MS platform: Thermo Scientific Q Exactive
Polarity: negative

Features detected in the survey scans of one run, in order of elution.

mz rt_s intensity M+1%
285.002 674 6.6e5 -
253.067 674 2.0e5 -
207.081 674 1.9e5 -
273.053 675 3.3e5 -
117.929 675 2.5e5 -
100.031 676 5.9e5 -
92.007 676 1.9e5 -
134.895 676 6.4e5 -
223.057 676 2.5e5 -
202.072 676 2.3e5 -
185.173 676 3.2e5 -
92.006 676 2.1e5 -
144.067 676 1.9e5 -
126.905 677 3.7e5 -
145.030 677 2.7e5 -
250.076 678 5.3e5 -
247.082 678 2.0e5 -
370.157 678 1.2e6 -
184.996 678 9.2e5 -
91.031 678 5.6e5 -
244.975 678 4.6e5 -
453.163 678 2.5e5 -
220.949 678 2.3e5 -
73.020 678 3.2e5 -
248.196 678 2.6e5 -
191.020 678 1.8e5 -
75.009 679 6.0e5 -
165.041 679 4.4e5 -
104.035 679 2.9e5 -
211.073 679 2.7e5 -
222.047 679 5.9e5 -
363.099 679 2.3e5 -
327.101 679 1.4e6 6
179.056 679 7.3e5 -
148.052 679 3.6e5 -
131.044 679 3.3e5 -
158.939 679 3.1e5 -
393.142 679 2.9e5 -
221.156 679 2.2e5 -
75.009 679 5.8e5 -
154.062 680 1.3e6 -
373.164 680 2.1e5 -
289.050 680 2.0e5 -
187.080 680 1.0e6 -
117.038 680 6.3e5 -
75.000 680 4.3e5 -
431.181 680 3.6e5 -
106.041 680 2.8e5 -
249.069 680 1.8e5 -
89.043 681 1.1e6 -
565.230 681 9.8e5 -
267.079 681 8.8e5 -
196.054 681 5.9e5 -
156.027 681 4.0e5 -
189.077 681 2.2e5 -
174.038 681 1.9e5 -
136.052 681 1.6e6 -
378.141 681 8.3e5 -
126.905 681 4.2e5 -
239.078 681 4.0e5 -
564.230 681 3.4e5 -
203.056 681 2.7e5 -
87.027 681 2.0e5 -
373.126 681 1.9e5 -
215.033 681 2.0e5 -
186.081 681 1.7e5 -
126.905 682 3.4e5 -
116.973 682 2.5e5 -
90.019 683 1.2e6 -
92.062 683 2.1e5 -
185.173 683 3.2e5 -
114.936 683 1.5e6 -
231.082 683 3.1e5 -
143.024 684 8.4e5 5
166.062 684 6.4e5 -
183.070 684 5.3e5 -
247.947 684 2.7e5 -
116.979 684 2.3e5 -
148.044 684 2.2e5 -
185.155 684 8.1e5 -
75.009 684 5.6e5 -
205.051 684 2.5e5 -
247.944 684 2.1e5 -
247.102 685 7.9e5 -
122.045 685 4.0e5 -
184.979 685 3.3e5 -
207.058 685 2.9e5 -
392.150 685 1.9e5 16
244.950 685 1.7e5 -
118.023 685 7.0e5 -
242.052 685 2.5e5 -
146.966 685 8.3e5 -
244.972 686 3.1e5 -
381.150 686 2.7e5 -
245.223 686 3.4e5 -
185.174 686 2.8e5 -
303.103 686 1.9e5 -
99.009 687 3.9e5 -
140.965 687 1.7e5 -
87.009 687 5.1e5 -
